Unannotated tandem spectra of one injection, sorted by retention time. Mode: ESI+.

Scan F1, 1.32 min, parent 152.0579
110.977 -> I=12
112.032 -> I=14
114.951 -> I=6
116.932 -> I=9
125.000 -> I=11
125.070 -> I=12
130.964 -> I=12
135.031 -> I=15
136.024 -> I=8
152.059 -> I=100

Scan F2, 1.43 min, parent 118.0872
115.506 -> I=24
118.087 -> I=100

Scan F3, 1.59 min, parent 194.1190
77.037 -> I=4
116.987 -> I=5
119.089 -> I=4
129.022 -> I=6
130.964 -> I=5
134.047 -> I=7
135.045 -> I=20
136.120 -> I=5
148.990 -> I=7
149.013 -> I=9
150.969 -> I=5
151.026 -> I=5
155.003 -> I=4
155.979 -> I=6
156.077 -> I=5
164.991 -> I=8
166.999 -> I=7
169.955 -> I=6
171.990 -> I=5
177.014 -> I=5
177.104 -> I=4
194.120 -> I=100

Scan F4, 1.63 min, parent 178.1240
91.049 -> I=5
97.988 -> I=3
118.919 -> I=4
119.049 -> I=26
131.008 -> I=7
131.974 -> I=4
134.097 -> I=4
136.037 -> I=4
148.086 -> I=4
149.004 -> I=7
150.013 -> I=9
156.075 -> I=4
157.090 -> I=6
162.068 -> I=4
167.022 -> I=13
178.125 -> I=100

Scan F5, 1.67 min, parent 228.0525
97.992 -> I=16
98.976 -> I=17
112.079 -> I=9
116.986 -> I=22
132.901 -> I=12
133.033 -> I=28
138.060 -> I=23
139.036 -> I=16
142.089 -> I=10
144.003 -> I=13
156.068 -> I=10
164.040 -> I=10
176.025 -> I=22
181.106 -> I=13
182.043 -> I=17
182.066 -> I=13
182.988 -> I=12
189.020 -> I=10
200.053 -> I=17
209.061 -> I=11
210.086 -> I=10
228.055 -> I=100

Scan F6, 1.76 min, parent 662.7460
97.005 -> I=13
126.056 -> I=36
132.048 -> I=18
138.057 -> I=14
144.068 -> I=21
186.082 -> I=27
196.061 -> I=27
204.085 -> I=100
214.075 -> I=19
222.105 -> I=34
291.122 -> I=56
351.057 -> I=14
425.172 -> I=13
436.194 -> I=18
471.165 -> I=15
471.670 -> I=18
572.735 -> I=14
573.234 -> I=21
574.231 -> I=13
581.725 -> I=36
582.232 -> I=17
662.755 -> I=26

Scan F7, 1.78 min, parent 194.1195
93.072 -> I=7
97.000 -> I=8
103.009 -> I=9
106.065 -> I=5
108.033 -> I=9
109.018 -> I=9
115.073 -> I=7
123.046 -> I=5
135.017 -> I=6
135.048 -> I=14
136.013 -> I=9
147.093 -> I=6
150.058 -> I=21
150.100 -> I=6
161.068 -> I=8
165.957 -> I=5
171.076 -> I=9
171.112 -> I=11
178.105 -> I=8
182.088 -> I=10
192.134 -> I=13
194.120 -> I=100

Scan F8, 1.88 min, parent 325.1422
83.078 -> I=9
84.081 -> I=13
86.097 -> I=11
111.078 -> I=10
111.115 -> I=9
120.060 -> I=14
120.082 -> I=11
130.088 -> I=14
132.081 -> I=12
138.076 -> I=11
140.033 -> I=12
141.026 -> I=10
144.066 -> I=10
166.061 -> I=21
207.089 -> I=10
213.106 -> I=12
219.030 -> I=9
286.132 -> I=11
309.149 -> I=10
323.132 -> I=17
323.193 -> I=17
325.143 -> I=100

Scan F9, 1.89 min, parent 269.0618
98.103 -> I=14
112.089 -> I=16
120.083 -> I=21
125.050 -> I=20
130.021 -> I=15
130.057 -> I=20
133.052 -> I=17
140.074 -> I=29
148.031 -> I=15
148.041 -> I=18
167.073 -> I=14
167.136 -> I=19
180.084 -> I=15
181.103 -> I=15
193.103 -> I=20
212.151 -> I=16
224.130 -> I=61
225.071 -> I=100
226.076 -> I=17
265.063 -> I=20
267.131 -> I=19
267.167 -> I=16

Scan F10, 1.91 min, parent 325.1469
84.078 -> I=10
90.057 -> I=7
91.114 -> I=10
120.056 -> I=9
126.092 -> I=11
129.107 -> I=8
130.087 -> I=22
140.037 -> I=12
154.048 -> I=11
159.079 -> I=10
161.113 -> I=8
165.070 -> I=12
166.064 -> I=21
183.082 -> I=11
190.044 -> I=7
197.934 -> I=8
221.166 -> I=7
245.087 -> I=7
265.092 -> I=7
277.133 -> I=7
307.133 -> I=11
325.143 -> I=100

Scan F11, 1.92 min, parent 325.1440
85.087 -> I=8
116.075 -> I=8
120.061 -> I=9
122.024 -> I=16
126.093 -> I=10
130.087 -> I=12
136.075 -> I=8
147.087 -> I=8
149.073 -> I=8
154.053 -> I=26
165.063 -> I=7
166.037 -> I=7
166.062 -> I=14
172.099 -> I=7
194.093 -> I=8
213.107 -> I=7
245.126 -> I=7
252.112 -> I=8
308.162 -> I=8
323.124 -> I=7
323.160 -> I=10
325.140 -> I=100

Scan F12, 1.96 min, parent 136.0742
112.105 -> I=20
136.074 -> I=100

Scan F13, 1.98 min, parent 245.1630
84.073 -> I=4
95.060 -> I=4
100.076 -> I=3
114.068 -> I=55
114.093 -> I=4
121.099 -> I=6
130.091 -> I=5
133.035 -> I=4
140.084 -> I=3
144.101 -> I=5
171.034 -> I=4
171.099 -> I=5
179.084 -> I=3
192.091 -> I=4
202.110 -> I=6
203.133 -> I=4
214.114 -> I=4
221.051 -> I=4
221.126 -> I=5
228.070 -> I=4
234.208 -> I=4
245.164 -> I=100

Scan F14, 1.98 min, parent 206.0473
115.063 -> I=17
116.001 -> I=18
120.085 -> I=14
141.956 -> I=16
144.044 -> I=19
147.087 -> I=17
158.098 -> I=33
161.969 -> I=13
165.088 -> I=13
167.034 -> I=13
178.050 -> I=95
182.108 -> I=13
183.005 -> I=15
183.136 -> I=16
184.109 -> I=15
187.051 -> I=14
190.036 -> I=14
195.022 -> I=20
197.097 -> I=15
202.036 -> I=20
203.037 -> I=18
206.046 -> I=100

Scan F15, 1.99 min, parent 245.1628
114.066 -> I=35
124.038 -> I=5
133.029 -> I=5
143.097 -> I=5
146.099 -> I=5
148.097 -> I=5
149.058 -> I=5
167.095 -> I=5
179.223 -> I=5
181.235 -> I=12
182.100 -> I=6
185.023 -> I=5
191.076 -> I=5
203.142 -> I=7
208.107 -> I=7
213.137 -> I=6
215.131 -> I=6
221.124 -> I=6
228.139 -> I=7
233.091 -> I=5
236.111 -> I=7
245.164 -> I=100

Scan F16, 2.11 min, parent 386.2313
137.060 -> I=12
149.133 -> I=12
162.062 -> I=12
168.067 -> I=12
177.081 -> I=11
184.075 -> I=19
205.097 -> I=17
208.062 -> I=21
226.091 -> I=11
236.172 -> I=13
258.167 -> I=12
271.169 -> I=11
282.027 -> I=24
297.167 -> I=11
328.157 -> I=16
339.166 -> I=19
340.224 -> I=28
341.251 -> I=11
369.170 -> I=18
384.156 -> I=17
384.190 -> I=29
386.226 -> I=100

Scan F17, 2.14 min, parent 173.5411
97.990 -> I=14
98.973 -> I=12
109.968 -> I=15
115.962 -> I=15
123.015 -> I=17
128.982 -> I=13
129.100 -> I=16
132.101 -> I=22
133.039 -> I=13
147.014 -> I=28
147.172 -> I=12
149.095 -> I=19
150.017 -> I=34
151.987 -> I=19
153.025 -> I=15
161.014 -> I=100
161.149 -> I=18
162.036 -> I=37
162.872 -> I=14
167.973 -> I=13
170.022 -> I=37
171.039 -> I=18

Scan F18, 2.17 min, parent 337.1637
80.042 -> I=7
86.036 -> I=9
113.031 -> I=7
114.069 -> I=7
120.084 -> I=14
184.064 -> I=8
187.087 -> I=8
203.082 -> I=9
227.091 -> I=7
234.125 -> I=100
246.041 -> I=8
250.085 -> I=8
254.037 -> I=8
276.132 -> I=10
280.087 -> I=9
282.030 -> I=16
293.165 -> I=8
311.142 -> I=7
319.682 -> I=7
335.105 -> I=8
335.133 -> I=7
335.170 -> I=19

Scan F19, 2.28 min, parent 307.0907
80.049 -> I=31
84.043 -> I=26
121.102 -> I=35
130.068 -> I=54
131.084 -> I=29
132.044 -> I=32
132.068 -> I=29
146.060 -> I=64
157.083 -> I=33
158.060 -> I=47
185.111 -> I=33
209.117 -> I=100
227.131 -> I=29
228.135 -> I=27
228.160 -> I=42
246.172 -> I=31
261.091 -> I=29
265.105 -> I=30
282.072 -> I=27
283.137 -> I=27
289.082 -> I=38
305.092 -> I=36

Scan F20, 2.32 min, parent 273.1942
121.100 -> I=15
123.046 -> I=16
128.078 -> I=14
139.086 -> I=16
160.108 -> I=34
168.142 -> I=19
169.133 -> I=14
182.115 -> I=15
194.060 -> I=14
202.071 -> I=17
202.109 -> I=20
214.148 -> I=35
223.096 -> I=18
226.042 -> I=16
228.160 -> I=15
236.131 -> I=19
245.101 -> I=15
249.136 -> I=17
250.147 -> I=20
251.122 -> I=14
255.092 -> I=21
273.196 -> I=100

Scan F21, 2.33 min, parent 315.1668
111.053 -> I=20
114.045 -> I=18
114.067 -> I=100
125.090 -> I=21
136.046 -> I=19
164.113 -> I=23
165.072 -> I=18
166.064 -> I=38
181.102 -> I=34
182.062 -> I=18
196.099 -> I=18
208.098 -> I=19
210.113 -> I=38
223.131 -> I=22
225.096 -> I=26
236.097 -> I=21
250.114 -> I=22
278.102 -> I=41
279.110 -> I=19
308.196 -> I=20
313.144 -> I=62
315.164 -> I=75

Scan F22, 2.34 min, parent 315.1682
114.067 -> I=85
114.097 -> I=20
132.040 -> I=18
139.112 -> I=20
161.110 -> I=20
164.111 -> I=39
177.110 -> I=18
208.099 -> I=20
209.101 -> I=27
210.117 -> I=29
236.091 -> I=36
250.110 -> I=28
253.121 -> I=50
260.096 -> I=27
264.167 -> I=29
268.112 -> I=18
278.105 -> I=31
279.103 -> I=30
285.284 -> I=25
295.138 -> I=25
313.141 -> I=33
315.164 -> I=100

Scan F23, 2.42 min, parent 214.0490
84.959 -> I=12
107.087 -> I=6
110.076 -> I=8
119.087 -> I=6
135.084 -> I=6
135.113 -> I=8
137.136 -> I=6
139.098 -> I=8
146.064 -> I=8
149.100 -> I=7
153.050 -> I=6
178.059 -> I=7
185.065 -> I=6
187.112 -> I=10
190.128 -> I=6
191.971 -> I=6
195.138 -> I=6
195.153 -> I=7
196.113 -> I=8
207.069 -> I=7
212.038 -> I=7
214.050 -> I=100

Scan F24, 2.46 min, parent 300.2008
84.080 -> I=23
97.065 -> I=13
122.102 -> I=13
123.115 -> I=35
136.117 -> I=15
144.106 -> I=24
154.029 -> I=13
172.062 -> I=13
184.044 -> I=13
188.071 -> I=16
192.071 -> I=14
193.145 -> I=28
201.107 -> I=15
202.112 -> I=24
213.157 -> I=17
215.063 -> I=16
216.133 -> I=16
244.133 -> I=32
247.134 -> I=13
281.079 -> I=15
284.840 -> I=19
300.199 -> I=100

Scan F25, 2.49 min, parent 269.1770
110.106 -> I=11
119.084 -> I=14
134.104 -> I=12
137.061 -> I=21
142.088 -> I=17
151.105 -> I=14
159.118 -> I=13
163.151 -> I=11
165.093 -> I=11
173.105 -> I=14
183.048 -> I=11
191.064 -> I=15
191.143 -> I=15
201.080 -> I=11
215.144 -> I=16
228.088 -> I=12
233.146 -> I=25
250.017 -> I=12
251.167 -> I=20
264.038 -> I=11
266.027 -> I=12
269.178 -> I=100

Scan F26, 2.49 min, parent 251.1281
86.098 -> I=15
105.047 -> I=13
106.064 -> I=12
176.076 -> I=14
177.032 -> I=12
192.135 -> I=17
193.125 -> I=15
205.020 -> I=14
206.044 -> I=13
206.154 -> I=13
208.061 -> I=12
213.124 -> I=13
220.004 -> I=13
220.045 -> I=14
226.951 -> I=12
230.017 -> I=13
232.101 -> I=19
237.063 -> I=16
238.038 -> I=12
239.157 -> I=13
242.034 -> I=12
251.129 -> I=100

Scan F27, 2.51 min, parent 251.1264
82.068 -> I=9
84.080 -> I=17
110.071 -> I=15
132.102 -> I=8
146.062 -> I=11
146.994 -> I=9
163.079 -> I=9
167.142 -> I=10
180.060 -> I=10
184.010 -> I=7
196.074 -> I=9
204.116 -> I=11
211.007 -> I=8
211.044 -> I=13
214.044 -> I=10
220.026 -> I=8
229.073 -> I=10
232.115 -> I=13
241.032 -> I=9
241.192 -> I=8
245.114 -> I=7
251.128 -> I=100

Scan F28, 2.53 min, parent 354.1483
77.037 -> I=19
130.068 -> I=25
144.082 -> I=25
152.072 -> I=23
170.073 -> I=15
196.062 -> I=20
217.065 -> I=15
225.090 -> I=18
261.219 -> I=18
263.113 -> I=15
265.188 -> I=15
267.106 -> I=16
269.039 -> I=14
280.115 -> I=15
281.127 -> I=25
313.315 -> I=15
329.117 -> I=14
335.152 -> I=15
343.119 -> I=14
352.146 -> I=50
352.200 -> I=14
354.146 -> I=100

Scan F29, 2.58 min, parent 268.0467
94.064 -> I=28
95.084 -> I=10
124.007 -> I=19
130.066 -> I=11
132.083 -> I=10
136.022 -> I=9
138.038 -> I=58
140.036 -> I=12
170.064 -> I=9
179.083 -> I=10
184.032 -> I=11
190.036 -> I=12
193.036 -> I=9
199.042 -> I=11
217.160 -> I=15
219.024 -> I=11
223.172 -> I=38
234.054 -> I=20
235.173 -> I=45
243.058 -> I=15
246.053 -> I=67
255.059 -> I=100

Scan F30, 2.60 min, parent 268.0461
84.081 -> I=20
107.084 -> I=15
133.031 -> I=14
138.037 -> I=39
148.049 -> I=13
149.046 -> I=12
161.072 -> I=19
182.019 -> I=11
187.046 -> I=11
191.016 -> I=18
193.050 -> I=31
204.067 -> I=12
205.120 -> I=12
206.083 -> I=22
223.169 -> I=20
234.050 -> I=17
235.167 -> I=21
241.050 -> I=12
246.050 -> I=100
253.180 -> I=11
255.054 -> I=82
266.021 -> I=14

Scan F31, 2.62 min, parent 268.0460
97.990 -> I=23
122.063 -> I=21
138.040 -> I=91
142.020 -> I=30
146.028 -> I=22
148.045 -> I=31
160.035 -> I=26
161.138 -> I=25
165.135 -> I=24
166.018 -> I=34
168.026 -> I=23
173.003 -> I=26
181.030 -> I=23
193.053 -> I=28
211.044 -> I=27
217.168 -> I=30
234.051 -> I=28
235.172 -> I=52
246.052 -> I=100
255.058 -> I=54
256.060 -> I=31
260.149 -> I=36

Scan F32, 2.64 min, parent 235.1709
81.070 -> I=14
85.101 -> I=16
91.042 -> I=14
105.069 -> I=15
115.927 -> I=16
120.081 -> I=21
120.097 -> I=21
134.105 -> I=13
140.024 -> I=13
146.078 -> I=14
162.092 -> I=14
165.991 -> I=15
168.920 -> I=14
170.127 -> I=19
186.077 -> I=16
199.141 -> I=17
214.120 -> I=15
217.138 -> I=23
221.131 -> I=14
223.098 -> I=16
233.037 -> I=16
235.170 -> I=100

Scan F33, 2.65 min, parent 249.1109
95.090 -> I=12
118.089 -> I=24
119.080 -> I=15
120.059 -> I=11
156.042 -> I=11
159.011 -> I=23
174.127 -> I=10
184.137 -> I=12
187.139 -> I=14
188.073 -> I=15
194.078 -> I=10
202.106 -> I=13
205.100 -> I=11
213.041 -> I=12
213.988 -> I=13
224.140 -> I=13
230.135 -> I=11
230.179 -> I=11
233.083 -> I=12
245.064 -> I=12
245.152 -> I=11
249.114 -> I=100

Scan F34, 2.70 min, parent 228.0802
105.068 -> I=7
107.088 -> I=8
123.042 -> I=8
126.057 -> I=8
133.102 -> I=9
141.093 -> I=7
156.146 -> I=13
160.991 -> I=16
165.061 -> I=11
167.009 -> I=7
171.094 -> I=8
185.079 -> I=14
195.116 -> I=13
197.017 -> I=10
203.000 -> I=15
209.036 -> I=9
211.040 -> I=13
211.135 -> I=22
215.019 -> I=13
216.018 -> I=7
223.028 -> I=8
228.078 -> I=100

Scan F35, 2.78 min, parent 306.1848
131.120 -> I=10
133.106 -> I=12
138.086 -> I=11
144.013 -> I=16
147.125 -> I=13
174.043 -> I=32
178.037 -> I=17
190.019 -> I=20
200.088 -> I=12
201.140 -> I=15
215.114 -> I=12
229.144 -> I=14
233.134 -> I=12
243.060 -> I=11
246.152 -> I=16
256.838 -> I=14
261.126 -> I=17
262.037 -> I=11
274.139 -> I=18
292.731 -> I=10
304.216 -> I=14
306.181 -> I=100

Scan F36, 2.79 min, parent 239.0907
89.060 -> I=7
126.059 -> I=8
130.087 -> I=5
164.107 -> I=8
167.088 -> I=4
177.993 -> I=7
178.138 -> I=9
179.096 -> I=6
181.123 -> I=6
194.088 -> I=9
213.125 -> I=5
217.087 -> I=7
222.122 -> I=7
223.147 -> I=7
227.066 -> I=5
229.055 -> I=7
239.092 -> I=100

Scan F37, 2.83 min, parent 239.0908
97.103 -> I=8
111.059 -> I=9
117.033 -> I=7
118.066 -> I=6
120.080 -> I=6
123.085 -> I=6
137.073 -> I=6
147.120 -> I=6
148.039 -> I=8
149.104 -> I=12
159.123 -> I=8
163.088 -> I=7
171.092 -> I=13
178.084 -> I=6
205.133 -> I=7
205.155 -> I=9
206.097 -> I=9
215.149 -> I=6
227.999 -> I=6
231.148 -> I=8
232.121 -> I=8
239.090 -> I=100

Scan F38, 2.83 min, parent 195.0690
117.033 -> I=16
118.040 -> I=8
120.044 -> I=6
135.043 -> I=27
140.996 -> I=6
145.028 -> I=10
149.060 -> I=19
151.045 -> I=9
151.088 -> I=7
153.103 -> I=8
153.201 -> I=10
155.978 -> I=15
170.976 -> I=14
177.054 -> I=100
178.059 -> I=20
179.057 -> I=7
180.046 -> I=9
192.003 -> I=5
193.116 -> I=8

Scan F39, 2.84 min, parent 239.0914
76.034 -> I=8
84.075 -> I=7
95.086 -> I=6
106.062 -> I=8
145.051 -> I=6
147.118 -> I=7
148.087 -> I=9
155.056 -> I=5
156.066 -> I=7
157.078 -> I=8
160.074 -> I=7
171.092 -> I=8
177.994 -> I=4
191.070 -> I=12
192.103 -> I=6
205.035 -> I=12
208.064 -> I=10
210.033 -> I=7
212.044 -> I=6
216.137 -> I=7
221.166 -> I=6
239.090 -> I=100

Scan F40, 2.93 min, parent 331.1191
108.094 -> I=17
121.065 -> I=13
123.045 -> I=31
146.037 -> I=14
149.060 -> I=100
150.064 -> I=25
154.077 -> I=14
161.058 -> I=32
191.068 -> I=13
209.135 -> I=19
227.177 -> I=18
268.135 -> I=14
281.105 -> I=15
294.842 -> I=15
295.097 -> I=27
295.167 -> I=14
313.111 -> I=39
313.182 -> I=13
314.111 -> I=41
321.161 -> I=26
329.103 -> I=13
329.210 -> I=20

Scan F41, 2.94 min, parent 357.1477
81.068 -> I=12
116.069 -> I=13
121.065 -> I=12
123.044 -> I=14
125.102 -> I=12
155.107 -> I=15
156.082 -> I=19
159.080 -> I=18
180.102 -> I=10
233.095 -> I=17
246.018 -> I=10
258.120 -> I=12
263.204 -> I=10
299.062 -> I=10
300.168 -> I=11
303.177 -> I=13
312.116 -> I=10
333.691 -> I=11
340.137 -> I=11
340.292 -> I=15
355.190 -> I=21
357.151 -> I=100

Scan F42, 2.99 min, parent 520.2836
112.114 -> I=9
206.117 -> I=54
207.117 -> I=8
220.142 -> I=8
227.123 -> I=7
277.097 -> I=6
281.158 -> I=6
324.147 -> I=7
340.143 -> I=8
408.183 -> I=7
425.250 -> I=29
446.520 -> I=8
465.225 -> I=6
485.572 -> I=6
492.205 -> I=6
499.224 -> I=6
500.272 -> I=6
510.258 -> I=7
517.169 -> I=9
517.249 -> I=11
518.298 -> I=8
520.285 -> I=100

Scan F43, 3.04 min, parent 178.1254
104.984 -> I=9
113.964 -> I=10
119.041 -> I=12
131.006 -> I=15
137.098 -> I=8
138.063 -> I=9
143.086 -> I=11
149.011 -> I=9
154.036 -> I=10
155.025 -> I=9
167.023 -> I=11
175.083 -> I=7
178.125 -> I=100

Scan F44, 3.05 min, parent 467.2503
130.087 -> I=21
149.135 -> I=17
192.104 -> I=22
229.068 -> I=23
243.134 -> I=17
275.113 -> I=16
293.149 -> I=20
297.201 -> I=16
317.090 -> I=24
348.116 -> I=15
362.203 -> I=26
382.207 -> I=21
391.208 -> I=15
404.194 -> I=15
406.127 -> I=15
425.238 -> I=20
427.254 -> I=22
437.732 -> I=16
452.191 -> I=19
464.262 -> I=22
465.027 -> I=16
467.246 -> I=100

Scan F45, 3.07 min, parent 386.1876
157.099 -> I=15
165.027 -> I=25
171.095 -> I=19
173.057 -> I=15
180.036 -> I=15
182.050 -> I=33
194.053 -> I=50
201.997 -> I=15
202.120 -> I=15
213.124 -> I=15
225.199 -> I=16
244.149 -> I=15
263.119 -> I=16
282.162 -> I=21
325.019 -> I=16
330.190 -> I=17
344.691 -> I=15
375.842 -> I=15
384.169 -> I=17
384.219 -> I=27
384.243 -> I=40
386.187 -> I=100

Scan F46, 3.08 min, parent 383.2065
135.092 -> I=50
151.114 -> I=41
168.064 -> I=44
183.089 -> I=42
194.048 -> I=62
208.106 -> I=42
219.103 -> I=62
238.121 -> I=56
243.153 -> I=41
245.307 -> I=45
282.161 -> I=44
286.163 -> I=45
311.157 -> I=54
314.117 -> I=51
323.096 -> I=59
323.123 -> I=45
341.199 -> I=46
347.189 -> I=100
366.205 -> I=64
370.180 -> I=58
381.192 -> I=55
381.295 -> I=64

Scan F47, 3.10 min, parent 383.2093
121.101 -> I=75
143.150 -> I=59
171.084 -> I=43
190.082 -> I=53
205.100 -> I=62
223.118 -> I=46
223.145 -> I=46
241.135 -> I=50
247.051 -> I=45
256.074 -> I=42
262.183 -> I=43
273.162 -> I=68
286.202 -> I=46
301.183 -> I=43
309.187 -> I=51
314.110 -> I=100
331.149 -> I=43
347.175 -> I=46
363.215 -> I=51
365.209 -> I=70
365.269 -> I=49
381.180 -> I=96

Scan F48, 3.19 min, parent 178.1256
85.065 -> I=14
105.041 -> I=12
107.051 -> I=17
116.989 -> I=8
119.048 -> I=11
121.086 -> I=12
129.039 -> I=12
131.073 -> I=12
136.049 -> I=13
138.109 -> I=15
144.060 -> I=12
145.047 -> I=24
154.056 -> I=12
157.067 -> I=15
167.011 -> I=12
178.124 -> I=100

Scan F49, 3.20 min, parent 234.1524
112.987 -> I=13
133.103 -> I=15
144.082 -> I=11
151.114 -> I=21
157.095 -> I=14
158.056 -> I=10
169.123 -> I=11
172.078 -> I=32
182.149 -> I=16
186.094 -> I=18
188.113 -> I=27
188.201 -> I=17
197.129 -> I=11
201.117 -> I=35
202.120 -> I=19
204.055 -> I=19
206.976 -> I=9
211.025 -> I=9
215.131 -> I=45
216.141 -> I=100
217.117 -> I=13
234.154 -> I=37

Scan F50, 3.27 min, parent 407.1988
117.071 -> I=7
120.087 -> I=7
136.076 -> I=8
202.088 -> I=13
212.141 -> I=6
225.131 -> I=5
237.201 -> I=6
248.171 -> I=6
254.072 -> I=8
262.155 -> I=8
279.799 -> I=7
332.688 -> I=6
336.021 -> I=5
337.198 -> I=6
339.223 -> I=6
345.154 -> I=7
347.125 -> I=6
355.083 -> I=6
357.226 -> I=6
404.870 -> I=6
405.690 -> I=5
407.199 -> I=100

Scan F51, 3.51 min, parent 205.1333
117.070 -> I=3
126.060 -> I=3
131.000 -> I=4
134.030 -> I=4
143.006 -> I=3
147.043 -> I=2
151.052 -> I=4
158.124 -> I=3
163.002 -> I=3
165.069 -> I=4
178.073 -> I=2
178.120 -> I=12
180.020 -> I=2
185.041 -> I=21
187.094 -> I=5
189.052 -> I=7
191.033 -> I=3
194.123 -> I=5
203.046 -> I=14
205.134 -> I=100

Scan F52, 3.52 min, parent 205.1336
84.046 -> I=5
107.049 -> I=6
118.043 -> I=5
128.065 -> I=4
143.087 -> I=5
147.046 -> I=4
151.014 -> I=5
162.107 -> I=4
164.985 -> I=7
168.061 -> I=6
169.020 -> I=4
171.043 -> I=14
178.121 -> I=24
180.046 -> I=23
181.049 -> I=8
194.044 -> I=7
195.045 -> I=4
196.128 -> I=5
198.101 -> I=7
202.039 -> I=7
203.043 -> I=7
205.132 -> I=100

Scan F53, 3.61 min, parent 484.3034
105.071 -> I=5
155.123 -> I=5
156.081 -> I=5
161.094 -> I=6
217.102 -> I=6
229.160 -> I=7
233.167 -> I=7
271.144 -> I=6
278.054 -> I=5
305.185 -> I=5
347.217 -> I=5
364.134 -> I=6
371.115 -> I=5
377.152 -> I=6
407.100 -> I=6
438.293 -> I=14
440.207 -> I=5
466.397 -> I=6
468.225 -> I=9
482.291 -> I=26
482.331 -> I=6
484.302 -> I=100

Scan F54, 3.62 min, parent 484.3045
110.070 -> I=5
111.055 -> I=3
113.065 -> I=5
130.092 -> I=4
156.075 -> I=5
205.062 -> I=3
216.076 -> I=3
221.127 -> I=3
283.157 -> I=4
398.230 -> I=3
412.324 -> I=3
422.410 -> I=3
427.102 -> I=3
432.735 -> I=3
438.303 -> I=5
439.305 -> I=5
464.322 -> I=5
465.225 -> I=3
478.184 -> I=3
481.251 -> I=3
482.292 -> I=19
484.300 -> I=100

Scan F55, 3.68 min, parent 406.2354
112.111 -> I=16
129.105 -> I=12
166.086 -> I=20
169.129 -> I=19
180.082 -> I=20
213.161 -> I=85
214.166 -> I=19
241.157 -> I=100
242.157 -> I=22
267.182 -> I=12
280.102 -> I=20
316.141 -> I=13
319.230 -> I=13
326.138 -> I=18
330.236 -> I=12
339.221 -> I=15
362.213 -> I=13
362.259 -> I=22
369.196 -> I=12
397.875 -> I=13
404.268 -> I=12
406.239 -> I=50

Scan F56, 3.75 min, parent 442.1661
84.081 -> I=11
100.041 -> I=7
148.113 -> I=100
152.111 -> I=7
183.097 -> I=7
185.091 -> I=7
207.134 -> I=7
218.078 -> I=7
235.146 -> I=57
236.155 -> I=14
257.172 -> I=8
280.189 -> I=7
283.128 -> I=7
359.126 -> I=7
363.227 -> I=7
365.210 -> I=8
409.233 -> I=8
439.257 -> I=9
439.688 -> I=8
440.219 -> I=10
440.269 -> I=14
442.170 -> I=16

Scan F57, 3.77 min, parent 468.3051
123.044 -> I=16
156.078 -> I=100
161.104 -> I=19
166.095 -> I=16
202.085 -> I=14
213.061 -> I=15
253.166 -> I=35
269.006 -> I=17
283.143 -> I=15
285.158 -> I=21
285.181 -> I=16
311.145 -> I=20
314.218 -> I=18
343.130 -> I=14
343.160 -> I=19
344.174 -> I=69
368.175 -> I=14
371.261 -> I=21
415.130 -> I=14
451.301 -> I=20
465.255 -> I=14
466.288 -> I=75

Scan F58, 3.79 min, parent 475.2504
81.034 -> I=15
105.072 -> I=13
147.119 -> I=17
156.085 -> I=13
168.137 -> I=15
212.138 -> I=15
218.908 -> I=17
236.131 -> I=15
239.948 -> I=14
269.135 -> I=15
292.744 -> I=20
293.114 -> I=14
315.055 -> I=15
340.171 -> I=16
386.299 -> I=13
455.316 -> I=22
456.208 -> I=13
457.152 -> I=13
472.187 -> I=27
473.296 -> I=27
473.341 -> I=13
475.250 -> I=100

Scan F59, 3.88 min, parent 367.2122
114.042 -> I=14
123.119 -> I=18
177.122 -> I=28
192.061 -> I=19
216.090 -> I=14
252.131 -> I=17
275.103 -> I=16
275.141 -> I=17
284.099 -> I=16
304.213 -> I=18
310.123 -> I=16
317.093 -> I=19
334.680 -> I=16
337.202 -> I=22
349.197 -> I=18
351.169 -> I=19
352.171 -> I=17
357.227 -> I=15
365.097 -> I=18
365.135 -> I=19
365.205 -> I=61
367.208 -> I=100

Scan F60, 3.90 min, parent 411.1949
145.030 -> I=11
147.044 -> I=18
177.057 -> I=100
178.057 -> I=8
235.062 -> I=7
235.146 -> I=28
236.157 -> I=10
254.126 -> I=10
265.078 -> I=9
265.157 -> I=22
274.095 -> I=6
275.130 -> I=13
284.145 -> I=10
291.132 -> I=17
307.131 -> I=6
341.194 -> I=6
367.249 -> I=7
375.236 -> I=6
389.800 -> I=8
403.138 -> I=6
409.222 -> I=19
411.196 -> I=51

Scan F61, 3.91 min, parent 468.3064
109.090 -> I=11
110.067 -> I=11
113.058 -> I=16
115.082 -> I=12
139.106 -> I=11
145.104 -> I=18
156.077 -> I=21
169.101 -> I=18
177.115 -> I=11
185.132 -> I=19
196.108 -> I=14
206.034 -> I=12
269.192 -> I=15
291.177 -> I=11
342.134 -> I=11
364.104 -> I=11
365.251 -> I=11
422.135 -> I=11
422.298 -> I=18
465.229 -> I=19
466.290 -> I=46
468.312 -> I=100

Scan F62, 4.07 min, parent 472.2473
124.075 -> I=18
168.063 -> I=16
170.106 -> I=13
180.102 -> I=100
181.111 -> I=18
195.123 -> I=17
224.062 -> I=12
251.083 -> I=14
251.109 -> I=12
253.082 -> I=17
271.115 -> I=12
303.168 -> I=34
313.202 -> I=12
345.142 -> I=23
346.155 -> I=13
347.163 -> I=88
348.169 -> I=27
369.068 -> I=13
469.293 -> I=20
470.218 -> I=39
470.279 -> I=17
472.242 -> I=82

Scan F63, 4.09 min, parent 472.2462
145.105 -> I=18
173.130 -> I=24
180.103 -> I=100
181.105 -> I=13
183.119 -> I=11
201.103 -> I=11
223.154 -> I=13
299.064 -> I=16
347.162 -> I=22
369.139 -> I=11
380.017 -> I=12
387.069 -> I=22
397.273 -> I=13
444.684 -> I=13
451.154 -> I=13
451.275 -> I=13
465.212 -> I=12
469.201 -> I=11
469.264 -> I=12
470.226 -> I=25
470.255 -> I=21
470.313 -> I=27

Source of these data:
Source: Mus musculus
Mass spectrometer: maXis
Preparation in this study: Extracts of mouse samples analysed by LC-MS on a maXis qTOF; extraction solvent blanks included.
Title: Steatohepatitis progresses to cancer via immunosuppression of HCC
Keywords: HCC, NAFLD, NASH
